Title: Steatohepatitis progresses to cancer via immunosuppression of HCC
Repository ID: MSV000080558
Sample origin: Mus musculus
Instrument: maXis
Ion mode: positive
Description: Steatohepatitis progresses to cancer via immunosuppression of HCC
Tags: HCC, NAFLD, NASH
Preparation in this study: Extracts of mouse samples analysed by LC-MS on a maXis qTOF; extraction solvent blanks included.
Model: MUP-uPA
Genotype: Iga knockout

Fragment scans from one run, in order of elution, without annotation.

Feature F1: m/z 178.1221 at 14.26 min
92.0559   14
137.0889   22
144.0778   10
153.9368   20
178.1196   100

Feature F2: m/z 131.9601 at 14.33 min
86.0928   18
90.9764   5
98.9451   5
111.0191   16
121.9637   100
131.9603   19

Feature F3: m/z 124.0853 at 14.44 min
82.9416   1
83.0588   1
100.9375   1
107.0576   1
121.9634   2
124.0850   100

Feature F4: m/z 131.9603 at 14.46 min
86.0892   5
103.9530   9
121.9636   100
122.9726   5
123.9648   12
130.1604   4
131.9596   20

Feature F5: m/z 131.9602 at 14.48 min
86.0923   4
90.0003   5
90.9749   5
92.9458   3
101.0131   5
103.9516   3
109.0116   7
111.0198   5
121.9643   100
122.9698   3
123.9626   4

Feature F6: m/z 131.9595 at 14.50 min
86.0905   2
115.9634   4
121.9637   100
131.9607   13

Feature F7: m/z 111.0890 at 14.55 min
78.9970   16
87.9948   12
97.0069   11
100.9468   24
109.0158   14
111.0901   100

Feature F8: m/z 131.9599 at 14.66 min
86.0952   9
88.9987   3
97.0072   8
112.0136   5
112.9275   3
115.9555   3
120.0264   4
120.9655   4
121.9638   100
123.9619   9
125.9368   2
131.9580   13

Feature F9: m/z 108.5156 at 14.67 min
77.9980   22
78.9951   14
80.9382   8
82.9960   8
87.0022   100
88.0017   21
96.0051   48
97.0100   28
98.0123   62
98.9464   24
99.9440   13
105.0068   7

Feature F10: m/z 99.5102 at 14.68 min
78.0010   11
78.9964   9
86.9487   9
87.0020   38
88.0023   60
88.0347   8
88.9990   12
96.0031   27
97.0072   100
97.0711   8
98.0093   11

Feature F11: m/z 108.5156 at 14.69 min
77.9972   18
82.9938   6
85.0477   6
86.0049   24
87.0020   100
89.0000   13
89.9502   4
96.0062   75
97.9518   6
98.0121   59
98.9480   15
99.0617   2
99.9452   11
100.0103   19
104.0162   10

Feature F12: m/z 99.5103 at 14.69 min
77.9966   3
82.9951   4
86.9300   4
87.0016   100
87.1198   5
88.0027   64
89.0000   15
90.0068   10
90.9473   7
96.0080   80
97.0073   67
97.9208   4
98.0067   11

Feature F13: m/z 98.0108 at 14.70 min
77.0005   6
77.9905   8
78.9956   13
84.9448   8
86.0044   9
87.0025   87
88.0013   37
92.9428   8
95.0096   17
95.9471   8
96.0088   100
98.0104   38

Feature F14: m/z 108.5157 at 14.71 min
76.9987   11
77.9957   14
85.0056   8
86.0035   25
86.9532   3
86.9779   3
87.0020   100
88.0023   4
90.9465   3
94.0113   3
95.0104   41
96.0072   79
98.0128   37
98.9389   2
99.0120   2
99.9456   9
100.0244   4
100.9357   5
105.0137   12
106.0155   5

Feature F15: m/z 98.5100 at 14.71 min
86.0043   6
87.0013   100
88.0000   11
89.9477   11
90.9449   4
92.9987   9
95.0099   16
96.0066   61
97.0081   37

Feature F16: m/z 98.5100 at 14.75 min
77.0012   3
77.9940   2
78.9977   4
86.0046   7
87.0021   100
88.0014   2
88.0205   3
88.9566   2
90.9446   3
92.9770   2
96.0071   70
97.0069   17

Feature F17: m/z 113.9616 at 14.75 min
74.9377   2
85.0729   2
89.9453   2
89.9904   2
90.9455   34
90.9980   11
91.9440   1
99.0063   2
100.0051   4
100.9409   14
100.9919   2
102.0143   3
102.9466   1
103.0082   2
104.0048   4
107.9362   1
108.0087   2
108.9565   8
111.0122   2
111.9685   1
112.0108   2
113.9615   100

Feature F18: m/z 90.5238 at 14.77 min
77.9956   7
79.0144   4
87.0018   100
88.0008   6
88.0203   4

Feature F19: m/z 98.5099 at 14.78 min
77.9962   10
87.0016   100
88.0025   16
90.8691   5
95.0102   4
96.0062   88
97.0082   10

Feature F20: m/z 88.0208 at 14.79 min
77.9958   60
84.4948   13
86.0040   100

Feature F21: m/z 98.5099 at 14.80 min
77.9976   3
86.0042   15
87.0020   100
88.0044   8
88.9956   4
91.9590   2
95.0086   10
96.0073   75
97.0082   12

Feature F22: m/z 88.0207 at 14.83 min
77.4970   7
84.5002   12
86.0046   100
86.1603   11

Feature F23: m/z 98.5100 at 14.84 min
77.9946   8
86.0034   6
86.9617   2
87.0018   100
88.0038   6
90.9459   7
95.0093   9
96.0066   54
97.0078   10

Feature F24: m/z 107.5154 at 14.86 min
75.0070   34
76.9961   46
82.9793   14
84.0152   42
85.0469   18
86.0038   100
87.0016   28
93.0173   68
95.0095   49
97.9921   15
100.9856   18
102.0060   16
102.0238   17
104.0366   25
105.0225   26

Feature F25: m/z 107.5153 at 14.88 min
76.9967   25
82.9762   22
86.0050   23
87.0004   23
93.0185   100
95.0090   23
95.0227   25
96.0087   23
99.1126   22
102.0234   70
105.0248   37

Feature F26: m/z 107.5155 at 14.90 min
76.0056   44
84.0095   98
86.0050   94
88.9497   54
89.9532   22
93.0177   56
93.0945   44
95.0113   57
96.9843   33
97.9508   100
99.0100   61
101.9296   43
102.0754   43
104.0144   57

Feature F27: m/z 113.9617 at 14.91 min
90.9448   36
93.0008   1
98.0076   1
98.0407   1
100.9412   8
102.0080   2
103.0098   1
104.0088   1
108.9566   8
111.9661   1
113.9616   100

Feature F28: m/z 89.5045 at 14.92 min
77.9962   13
86.0035   8
87.0020   100

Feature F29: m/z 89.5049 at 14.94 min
77.9957   5
86.0041   9
87.0020   100

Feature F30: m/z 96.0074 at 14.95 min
75.0048   6
77.0182   6
77.9951   16
83.0140   5
85.0059   12
86.0049   53
87.0016   100
90.9446   33
92.9979   5
96.0074   79

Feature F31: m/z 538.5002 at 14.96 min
141.9556   12
168.9774   12
246.9081   11
349.9926   11
362.8407   9
414.3089   15
432.8282   11
441.6523   10
458.7588   18
473.1446   11
485.4720   10
493.2648   14
493.4831   10
497.1331   11
498.2709   10
498.4455   12
498.4866   14
503.0542   13
503.7421   11
503.9530   11
507.4953   12
510.0009   100
510.5074   13
513.1469   12
519.0010   72
521.4814   12
536.1405   10
536.5203   12

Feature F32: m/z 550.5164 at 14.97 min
74.9295   5
95.0087   3
115.9578   12
133.9682   6
151.9815   3
175.9866   2
229.9226   2
245.9348   2
246.9359   2
247.9312   7
254.9669   2
321.9298   2
431.9444   2
433.9435   2
470.9843   7
471.4897   2
517.9919   2
525.9938   7
526.5062   3
526.9294   3
526.9932   100
527.4944   21
527.9937   20
528.4946   4
528.9848   4
536.9987   7
538.4959   4

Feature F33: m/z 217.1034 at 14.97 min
84.9553   7
90.9452   28
100.9400   6
107.9463   9
131.9711   7
132.9556   100
142.9557   7
149.0114   12
149.9593   21
150.9677   96
151.9667   6
155.9774   11
156.9713   8
167.9720   18
168.9792   16
169.9500   7
173.9605   25
173.9857   6
174.9578   9
174.9890   12
177.0062   10
191.9696   67
191.9940   19
192.9842   7
195.9666   9
209.9824   41
215.0828   8
217.1012   13

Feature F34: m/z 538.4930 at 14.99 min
95.0081   8
180.8710   8
185.9381   8
233.0332   8
245.7887   12
249.8898   8
257.9230   8
266.9208   10
282.8819   8
287.9140   9
293.8734   7
316.8913   8
321.9311   18
411.9357   9
442.4860   14
453.9544   11
473.1788   8
475.1153   16
480.4900   9
498.4870   42
498.9903   12
506.7827   9
507.4965   100
507.9813   11
516.5090   7
518.9717   9
519.0032   17
526.9904   27

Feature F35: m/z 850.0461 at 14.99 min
172.9958   9
173.9930   11
245.9365   18
247.9254   8
337.2038   10
431.9594   14
451.9579   10
523.9556   13
528.6761   8
543.9627   20
544.9747   8
553.7127   8
606.8650   8
606.9830   8
655.9575   8
656.2249   9
675.9805   39
685.8386   8
693.9772   8
700.0536   9
700.1303   7
717.5696   8
729.5204   12
753.6302   8
807.9100   11
807.9958   100
809.4260   8
850.0438   51

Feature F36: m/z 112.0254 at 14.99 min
77.9957   6
87.0021   100
88.0034   4
90.9455   13
96.0074   40
97.0077   13
99.0113   12
99.9458   14
100.9414   4
105.0094   2
106.0132   4
108.9558   2

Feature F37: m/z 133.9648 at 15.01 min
78.9923   10
84.0116   10
86.0941   79
87.0986   11
89.0100   11
90.9046   15
90.9450   59
92.8978   11
98.0100   17
99.0031   10
100.0017   9
100.9394   36
108.9587   17
111.9607   8
113.9625   100
114.9588   9
115.9633   13
116.0014   8
116.9616   7
118.0314   20
118.9816   8
122.0167   33
123.9664   12
126.9681   14
128.9247   8
131.9755   26
132.0972   18
133.9685   12

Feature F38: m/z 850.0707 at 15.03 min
165.9644   14
199.0435   13
234.9653   14
245.9372   25
319.9286   23
320.9206   14
361.0656   14
380.8073   15
429.9639   13
431.9442   13
451.9585   18
475.2202   18
500.9144   13
529.1588   14
543.9487   19
588.7107   13
655.9699   22
660.3438   21
675.9747   23
676.9780   14
681.4138   13
684.9351   17
698.7691   13
703.3593   13
797.9259   13
808.0120   100
809.0101   38
838.3200   18
